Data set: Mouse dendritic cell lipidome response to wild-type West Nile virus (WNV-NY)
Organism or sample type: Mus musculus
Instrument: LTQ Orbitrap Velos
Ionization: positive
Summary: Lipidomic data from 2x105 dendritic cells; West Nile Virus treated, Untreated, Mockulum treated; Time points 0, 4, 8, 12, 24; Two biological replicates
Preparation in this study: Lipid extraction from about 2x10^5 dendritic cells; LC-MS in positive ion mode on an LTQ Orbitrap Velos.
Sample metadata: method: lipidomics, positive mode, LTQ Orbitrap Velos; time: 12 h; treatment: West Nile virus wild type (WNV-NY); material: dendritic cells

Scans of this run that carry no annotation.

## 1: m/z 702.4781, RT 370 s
280.181=55;
298.220=407;
316.283=999;
364.325=93;
387.341=190;
409.215=49;
646.301=65;
649.856=57;
672.560=50;
686.037=117

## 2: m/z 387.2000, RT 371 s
175.017=111;
231.080=78;
275.071=80;
331.134=999;
387.197=137

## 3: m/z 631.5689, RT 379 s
395.270=100;
431.865=112;
559.175=107;
586.576=201;
595.473=97;
599.489=145;
609.279=99;
613.232=332;
614.341=999;
615.476=110

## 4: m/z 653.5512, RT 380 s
331.200=105;
338.250=146;
519.630=86;
550.331=80;
597.308=415;
598.319=118;
609.914=109;
635.343=254;
636.401=999;
637.450=151

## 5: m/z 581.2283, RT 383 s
195.013=999;
525.232=270;
563.502=105

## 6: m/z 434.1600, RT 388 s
215.191=123;
244.974=179;
279.108=312;
280.191=326;
321.067=501;
322.033=252;
377.130=903;
378.103=907;
388.203=223;
389.202=999

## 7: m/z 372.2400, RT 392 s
147.137=143;
259.137=170;
309.151=335;
323.135=456;
327.273=920;
337.351=247;
340.295=304;
354.168=745;
355.123=807;
356.177=999

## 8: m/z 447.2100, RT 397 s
353.194=599;
391.156=999;
392.185=57;
429.480=40;
431.125=49

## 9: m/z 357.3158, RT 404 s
230.902=103;
243.068=122;
279.141=131;
287.012=195;
289.115=138;
294.245=171;
301.110=161;
307.065=108;
321.151=376;
339.162=999

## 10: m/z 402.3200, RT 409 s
193.035=213;
278.276=265;
325.138=606;
339.310=999;
342.197=329;
356.246=260;
357.312=772;
371.152=216;
384.371=614;
385.098=877

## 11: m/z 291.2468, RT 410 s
151.048=184;
161.036=121;
193.131=154;
231.212=166;
235.207=256;
255.260=121;
256.196=374;
263.274=214;
273.171=999;
274.214=828

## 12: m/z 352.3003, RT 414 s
166.062=432;
194.095=355;
224.200=176;
238.057=170;
294.297=536;
307.271=352;
316.285=179;
320.303=143;
334.272=999;
335.246=637

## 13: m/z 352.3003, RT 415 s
166.056=474;
194.101=888;
195.157=335;
224.145=151;
238.276=221;
289.296=171;
294.257=362;
307.232=317;
334.306=565;
335.349=999

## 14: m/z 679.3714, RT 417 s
266.134=83;
431.351=101;
493.763=84;
550.424=175;
619.274=158;
653.282=87;
655.547=144;
661.427=464;
662.480=999;
669.846=97

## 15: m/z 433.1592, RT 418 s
147.118=92;
215.145=21;
223.054=29;
245.000=161;
279.117=27;
321.032=66;
332.138=25;
377.096=115;
388.201=23;
433.159=999

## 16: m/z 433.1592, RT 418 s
215.092=110;
222.967=114;
244.913=130;
279.015=325;
320.969=472;
322.909=48;
335.200=93;
377.063=999;
387.184=160;
388.165=571

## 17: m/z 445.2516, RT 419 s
325.266=93;
381.257=93;
389.215=92;
399.454=293;
413.074=167;
415.247=106;
427.230=521;
428.424=307;
429.133=999;
436.877=124

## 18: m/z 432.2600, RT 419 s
147.118=67;
245.000=137;
321.032=71;
331.134=827;
377.096=110;
387.197=999

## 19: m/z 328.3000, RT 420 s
98.985=999;
123.897=323;
129.003=358;
142.960=357;
244.062=521

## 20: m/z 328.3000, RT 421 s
251.016=684;
252.098=209;
252.985=910;
283.218=344;
292.248=248;
293.293=168;
300.278=144;
310.243=702;
311.272=999;
319.121=196

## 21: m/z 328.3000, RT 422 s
174.893=257;
250.924=645;
252.019=152;
252.915=911;
265.263=148;
283.190=325;
296.166=127;
301.217=112;
310.224=788;
311.178=999

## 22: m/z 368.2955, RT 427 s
210.129=105;
267.073=199;
305.330=365;
323.131=917;
326.218=105;
327.054=151;
332.284=181;
336.384=123;
350.195=979;
351.219=999

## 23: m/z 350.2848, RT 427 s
112.925=908;
114.942=999;
121.058=674;
239.813=728;
291.134=996;
331.119=760

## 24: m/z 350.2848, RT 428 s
133.036=89;
195.167=113;
275.092=103;
278.277=112;
288.310=102;
292.252=538;
297.259=105;
315.272=88;
332.255=999;
333.380=679

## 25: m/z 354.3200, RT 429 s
103.052=999;
175.132=437;
266.100=205;
266.994=557;
298.154=512;
299.221=324;
309.231=370;
322.133=355;
336.182=438;
337.277=803

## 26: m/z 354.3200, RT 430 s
103.110=999;
175.047=601;
266.970=760;
297.183=291;
298.146=888;
299.153=282;
309.343=296;
319.176=270;
336.328=750;
337.266=814

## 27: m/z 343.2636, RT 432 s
195.191=566;
200.101=738;
208.106=223;
214.217=147;
243.157=197;
271.258=139;
290.222=233;
294.216=508;
295.283=176;
325.224=999

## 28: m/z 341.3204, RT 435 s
109.102=11;
135.118=11;
205.197=25;
223.208=31;
251.203=18;
269.214=54;
287.225=121;
313.100=12;
323.261=19;
341.320=999

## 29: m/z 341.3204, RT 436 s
269.224=999;
287.213=47;
323.263=630;
324.249=45

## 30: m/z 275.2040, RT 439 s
159.085=99;
174.883=91;
191.148=134;
201.153=92;
219.083=137;
229.202=189;
239.159=148;
247.103=638;
257.155=999;
258.143=208

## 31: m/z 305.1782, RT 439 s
245.120=69;
245.156=57;
273.116=40;
288.199=999;
305.178=152

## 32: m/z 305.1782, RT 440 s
151.062=208;
245.039=293;
249.074=182;
259.210=183;
261.152=86;
263.147=84;
273.241=280;
277.160=328;
287.135=720;
288.152=999

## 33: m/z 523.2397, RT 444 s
463.319=92;
465.239=591;
466.998=235;
480.148=294;
481.295=999;
493.306=142;
494.303=903;
504.467=103;
505.211=876;
506.255=221

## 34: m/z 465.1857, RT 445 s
331.108=41;
387.169=636;
409.103=179;
433.138=999

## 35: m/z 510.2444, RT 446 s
117.011=64;
181.028=49;
321.032=54;
331.134=917;
369.186=142;
377.095=359;
387.197=627;
409.122=119;
433.158=999;
465.185=235

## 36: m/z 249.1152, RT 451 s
147.090=40;
175.147=60;
189.141=57;
193.082=104;
203.249=82;
217.070=999;
221.135=121;
231.143=428

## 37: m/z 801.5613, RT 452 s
203.104=76;
219.123=999;
259.077=60;
560.075=55;
728.443=136;
783.515=65;
784.467=257

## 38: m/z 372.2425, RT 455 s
242.197=122;
309.304=199;
323.193=547;
327.173=816;
330.134=158;
336.351=192;
340.262=157;
354.219=817;
355.149=999;
356.041=873

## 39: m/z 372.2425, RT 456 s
260.289=235;
309.243=252;
323.123=390;
327.282=563;
336.240=299;
337.313=245;
340.193=170;
354.238=528;
355.224=999;
356.128=784

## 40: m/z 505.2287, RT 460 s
417.142=162;
428.202=145;
442.203=134;
447.358=186;
459.470=157;
460.411=163;
470.419=140;
486.449=172;
487.273=999;
488.314=937

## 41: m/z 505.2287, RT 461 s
418.414=168;
442.666=141;
447.205=137;
459.353=239;
460.219=265;
461.272=208;
477.431=185;
486.754=223;
487.429=684;
488.378=999

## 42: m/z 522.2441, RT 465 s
387.197=140;
395.106=223;
433.159=146;
451.169=999;
480.196=434

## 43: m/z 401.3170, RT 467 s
191.126=660;
193.069=354;
211.110=779;
301.169=649;
323.222=313;
324.287=341;
356.305=310;
365.248=300;
383.264=999;
384.115=353

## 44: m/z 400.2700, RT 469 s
130.021=48;
143.012=83;
199.074=126;
200.202=45;
212.263=56;
213.057=912;
214.060=999;
221.121=83;
298.866=50;
345.657=47

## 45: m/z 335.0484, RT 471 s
195.145=143;
243.219=198;
263.228=162;
271.231=137;
279.137=544;
289.336=162;
303.161=618;
307.299=128;
317.276=999;
318.303=144

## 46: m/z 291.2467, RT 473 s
121.006=92;
127.059=81;
151.138=68;
189.220=82;
193.125=62;
233.215=135;
240.779=65;
263.300=243;
273.204=999;
274.240=472

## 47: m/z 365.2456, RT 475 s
239.102=406;
318.240=924;
334.223=999;
347.176=44

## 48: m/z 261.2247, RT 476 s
147.178=64;
149.094=145;
159.075=53;
161.160=55;
163.144=153;
173.147=52;
177.148=116;
187.140=46;
233.226=78;
243.193=999

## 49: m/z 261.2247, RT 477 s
121.145=67;
149.175=86;
161.077=54;
163.190=180;
173.105=70;
177.135=151;
187.216=75;
215.274=47;
233.291=95;
243.161=999

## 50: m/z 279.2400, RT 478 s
95.086=384;
109.102=334;
121.102=125;
123.118=253;
135.118=135;
137.134=163;
153.129=143;
244.217=412;
261.224=358;
262.227=999

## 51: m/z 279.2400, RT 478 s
148.926=60;
163.088=70;
177.173=63;
195.088=51;
205.059=130;
223.064=137;
243.198=161;
244.188=334;
261.175=641;
262.213=999

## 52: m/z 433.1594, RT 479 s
147.118=95;
163.017=14;
189.166=19;
215.145=22;
223.054=29;
245.000=177;
279.117=26;
321.032=71;
377.095=109;
433.158=999

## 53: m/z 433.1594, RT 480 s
215.170=86;
223.087=106;
244.975=137;
279.089=298;
321.010=392;
335.234=87;
377.110=999;
388.227=104

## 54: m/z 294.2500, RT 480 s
147.118=50;
241.198=73;
249.224=53;
259.209=131;
277.219=999;
294.246=389

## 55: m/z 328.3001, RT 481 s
98.985=999;
125.891=293;
155.106=409;
167.827=353;
188.241=335;
269.771=334

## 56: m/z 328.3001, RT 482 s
175.077=121;
251.064=510;
252.049=169;
253.028=999;
268.296=131;
283.158=365;
296.219=177;
310.257=787;
311.231=615;
313.361=106

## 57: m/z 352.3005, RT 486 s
194.153=98;
248.128=100;
294.267=420;
306.192=70;
307.265=430;
317.263=122;
320.344=88;
323.216=116;
334.271=979;
335.314=999

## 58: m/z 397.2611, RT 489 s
223.045=157;
310.241=111;
325.228=999;
333.124=106;
339.050=257;
361.263=278;
365.428=439;
379.191=978;
380.310=176;
388.257=123

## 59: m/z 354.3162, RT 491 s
103.044=783;
175.074=516;
266.980=185;
291.097=116;
309.198=342;
322.210=161;
336.243=439;
337.139=999;
337.759=92;
354.312=103

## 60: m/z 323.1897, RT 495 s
251.278=54;
267.157=214;
269.154=119;
277.156=87;
278.294=298;
287.305=71;
291.163=128;
295.242=58;
305.222=999;
306.203=290

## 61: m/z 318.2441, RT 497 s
255.246=104;
260.239=125;
273.280=135;
276.077=155;
282.195=83;
286.146=66;
290.035=84;
300.208=999;
301.144=694;
309.679=74

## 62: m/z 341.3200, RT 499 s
95.087=51;
205.197=115;
223.208=149;
235.099=77;
251.203=103;
267.125=62;
269.214=410;
287.225=999;
323.262=186;
341.320=615

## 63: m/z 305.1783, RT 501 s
89.108=128;
151.140=394;
217.196=122;
233.222=116;
245.083=318;
249.176=270;
259.127=187;
277.272=126;
287.176=999;
288.220=251

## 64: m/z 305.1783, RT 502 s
151.043=503;
233.195=160;
243.193=153;
245.145=278;
249.145=374;
259.284=420;
263.256=159;
277.249=260;
287.178=999;
288.271=227

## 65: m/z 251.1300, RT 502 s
135.118=146;
137.097=158;
191.181=186;
195.104=179;
209.120=249;
218.091=213;
219.094=490;
219.140=383;
233.192=581;
241.990=999

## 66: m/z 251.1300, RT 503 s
137.136=64;
148.983=95;
175.069=200;
176.988=268;
191.153=52;
195.023=132;
205.055=142;
215.116=105;
219.129=999;
233.115=545

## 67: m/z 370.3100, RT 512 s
195.103=247;
307.203=199;
324.276=155;
325.296=999;
328.982=876;
332.294=135;
335.286=191;
338.137=709;
339.302=98;
353.315=404

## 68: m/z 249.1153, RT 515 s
141.106=66;
193.097=143;
207.143=63;
217.019=999;
221.181=97;
231.194=436

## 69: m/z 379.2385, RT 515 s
163.113=90;
219.176=71;
286.191=73;
298.227=243;
326.224=58;
344.234=999;
347.174=153;
361.191=115;
362.245=412;
379.234=317

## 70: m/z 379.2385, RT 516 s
219.123=642;
292.309=75;
306.074=999;
319.097=77;
323.208=70;
338.253=59;
344.212=953;
347.304=124;
361.085=539;
362.164=924

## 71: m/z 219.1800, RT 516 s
95.050=20;
105.046=24;
141.002=242;
191.088=19;
219.177=999

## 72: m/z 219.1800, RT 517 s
107.090=67;
140.963=999;
149.157=141;
159.114=221;
162.097=62;
163.102=236;
177.115=115;
191.228=164;
201.213=640

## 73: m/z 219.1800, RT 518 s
121.151=125;
135.118=82;
140.943=999;
149.094=214;
163.071=155;
173.201=202;
177.125=148;
178.007=235;
201.193=534;
203.181=132

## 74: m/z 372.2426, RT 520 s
288.129=222;
309.235=241;
312.233=195;
323.178=509;
327.160=426;
330.053=205;
340.152=350;
354.219=540;
355.307=999;
356.123=937

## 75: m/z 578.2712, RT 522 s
128.084=79;
369.161=101;
520.269=212;
522.285=198;
560.246=999;
561.369=59

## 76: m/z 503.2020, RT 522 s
315.043=175;
391.075=50;
447.138=999;
503.201=761

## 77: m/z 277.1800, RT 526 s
137.081=192;
161.191=200;
193.089=403;
221.161=453;
231.122=311;
241.282=268;
242.236=161;
249.265=239;
259.139=999;
260.194=883

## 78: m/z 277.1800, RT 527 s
165.098=187;
193.156=310;
203.103=151;
221.142=351;
241.163=257;
242.239=172;
245.147=157;
249.168=204;
259.177=999;
260.172=695

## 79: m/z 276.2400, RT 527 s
121.102=80;
135.118=119;
147.118=110;
149.134=136;
161.134=175;
175.150=260;
217.197=145;
231.213=99;
241.198=321;
259.208=999

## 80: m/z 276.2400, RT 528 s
161.158=55;
175.187=65;
241.160=215;
258.210=141;
259.209=999

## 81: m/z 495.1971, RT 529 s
127.017=100;
179.049=119;
181.028=256;
195.044=81;
209.060=74;
283.112=177;
313.123=456;
369.187=912;
439.133=999;
495.196=941

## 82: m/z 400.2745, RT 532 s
214.221=248;
299.170=476;
300.152=999;
323.141=693;
337.395=281;
339.368=254;
368.264=501;
382.207=652;
383.248=296;
400.272=275

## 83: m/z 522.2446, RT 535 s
219.141=61;
303.125=269;
304.198=122;
480.195=999;
481.307=85;
493.271=70;
503.368=96;
504.261=106;
505.133=222;
522.239=758

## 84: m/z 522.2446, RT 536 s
219.159=54;
303.167=492;
304.177=110;
431.529=50;
449.545=73;
451.227=55;
480.180=999;
493.260=60;
504.255=122;
505.242=213

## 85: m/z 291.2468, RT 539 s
151.156=191;
165.153=55;
221.158=60;
235.161=81;
245.226=128;
255.319=135;
259.121=99;
263.200=177;
273.136=999;
274.121=298

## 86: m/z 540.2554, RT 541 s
313.123=91;
369.187=252;
439.133=437;
495.196=999

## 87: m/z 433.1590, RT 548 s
98.985=14;
147.119=89;
189.166=20;
215.146=21;
223.055=29;
245.000=168;
279.117=30;
321.032=68;
377.096=110;
433.159=999

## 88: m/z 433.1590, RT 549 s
215.056=124;
223.002=136;
244.927=166;
279.047=363;
320.995=406;
335.061=76;
377.059=999

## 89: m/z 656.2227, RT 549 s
141.075=49;
168.850=50;
337.314=55;
407.123=60;
423.000=69;
499.243=123;
555.102=464;
555.307=101;
611.163=999;
641.984=61

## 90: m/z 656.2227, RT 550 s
599.373=141;
600.385=67;
611.226=999;
638.552=60;
639.380=88;
647.610=60

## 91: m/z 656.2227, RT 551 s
575.518=40;
593.508=43;
599.340=56;
600.411=96;
611.216=999;
611.911=59;
638.477=73;
639.452=105;
646.989=81

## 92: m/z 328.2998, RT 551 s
98.985=435;
195.039=219;
214.202=193;
228.066=379;
238.154=855;
255.163=360;
256.165=999;
260.094=464;
296.129=309;
303.938=213

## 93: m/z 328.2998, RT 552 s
214.102=131;
238.176=309;
251.027=313;
251.981=227;
252.971=729;
256.149=112;
268.292=114;
283.244=504;
310.294=999;
311.113=660

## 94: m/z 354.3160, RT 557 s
103.052=658;
175.150=329;
267.065=362;
281.154=201;
309.306=546;
322.209=147;
323.285=266;
326.310=104;
336.260=999;
337.324=353

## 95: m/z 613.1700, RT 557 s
147.118=226;
148.122=150;
163.017=128;
394.998=96;
423.005=393;
424.008=702;
425.009=999;
556.101=130;
557.106=537;
613.169=620

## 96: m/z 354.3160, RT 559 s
103.026=732;
175.077=435;
253.096=70;
266.949=213;
281.099=72;
296.181=65;
309.047=345;
323.228=260;
336.214=999;
337.310=439

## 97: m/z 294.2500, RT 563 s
161.134=58;
170.119=43;
179.145=83;
196.172=87;
231.213=47;
241.198=64;
249.224=52;
259.208=155;
276.235=44;
277.219=999

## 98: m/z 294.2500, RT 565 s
170.057=49;
196.119=139;
259.192=137;
276.218=309;
277.150=999

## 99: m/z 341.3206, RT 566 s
95.086=214;
109.102=221;
121.103=145;
149.134=187;
205.197=279;
223.207=242;
287.225=313;
323.204=344;
324.987=283;
341.319=999

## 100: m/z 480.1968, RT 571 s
165.033=48;
331.133=136;
377.095=187;
387.197=243;
395.106=652;
407.104=91;
433.158=328;
451.169=999;
480.195=217

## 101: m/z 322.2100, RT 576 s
115.040=837;
174.093=232;
192.140=254;
206.119=294;
208.172=271;
234.115=107;
262.183=541;
266.141=340;
290.178=999;
304.027=138

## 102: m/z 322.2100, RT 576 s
115.099=146;
234.161=145;
239.287=214;
262.109=521;
266.134=944;
277.190=125;
290.194=999;
291.198=258;
304.248=417;
305.213=816

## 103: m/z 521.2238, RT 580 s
369.217=145;
449.201=592;
463.511=97;
465.165=999;
466.163=112;
467.137=100;
502.592=95;
503.410=327;
504.355=273;
513.211=81

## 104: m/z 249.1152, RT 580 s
161.115=57;
191.092=51;
193.033=311;
203.115=96;
205.253=77;
207.126=64;
217.063=999;
221.155=139;
231.268=489;
232.206=75

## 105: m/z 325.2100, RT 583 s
209.120=225;
237.115=999;
269.141=440;
293.178=139

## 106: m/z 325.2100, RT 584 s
237.100=134;
269.108=721;
293.110=999

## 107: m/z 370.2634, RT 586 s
209.118=64;
237.115=999;
269.141=287;
293.178=691;
325.205=148;
328.086=53;
353.112=458

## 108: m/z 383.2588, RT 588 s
238.113=103;
278.127=739;
278.835=118;
293.128=112;
323.143=231;
327.123=415;
351.288=213;
355.092=179;
365.233=999;
366.196=255

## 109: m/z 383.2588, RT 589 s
278.275=709;
293.256=162;
296.300=269;
323.099=142;
325.372=108;
327.139=138;
339.262=178;
351.306=294;
365.309=999;
366.235=168

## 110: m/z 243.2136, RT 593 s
121.092=160;
131.080=257;
145.084=347;
147.087=276;
159.132=510;
161.125=334;
173.128=999;
187.147=886;
201.173=408;
215.184=327

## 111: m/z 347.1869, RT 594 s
255.289=113;
259.191=121;
291.269=999;
293.209=107;
301.275=129;
302.299=166;
303.164=118;
305.305=116;
315.216=275;
329.279=926

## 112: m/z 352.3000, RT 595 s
126.960=695;
152.825=526;
170.014=987;
188.023=978;
198.045=999;
212.061=982;
231.006=612;
243.212=764;
345.395=619

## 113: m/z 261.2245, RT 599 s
135.090=83;
147.068=63;
149.088=132;
161.116=77;
163.113=163;
173.066=57;
177.094=63;
187.162=55;
233.214=55;
243.194=999

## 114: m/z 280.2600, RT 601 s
90.946=14;
96.090=20;
110.106=16;
122.106=14;
150.137=16;
161.125=15;
178.170=15;
245.220=70;
263.230=292;
280.257=999

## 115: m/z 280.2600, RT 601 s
243.194=42;
244.137=49;
245.158=347;
262.183=162;
263.170=999

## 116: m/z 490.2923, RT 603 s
194.959=950;
369.364=129;
413.344=257;
427.352=350;
444.184=113;
445.249=483;
455.380=373;
472.267=623;
473.307=999;
481.484=122

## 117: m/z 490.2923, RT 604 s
195.061=741;
413.181=193;
427.357=205;
430.316=146;
435.264=222;
445.322=546;
455.207=184;
472.330=851;
473.293=999;
481.450=192

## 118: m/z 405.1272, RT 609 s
345.253=41;
349.074=999;
369.442=43;
387.256=428
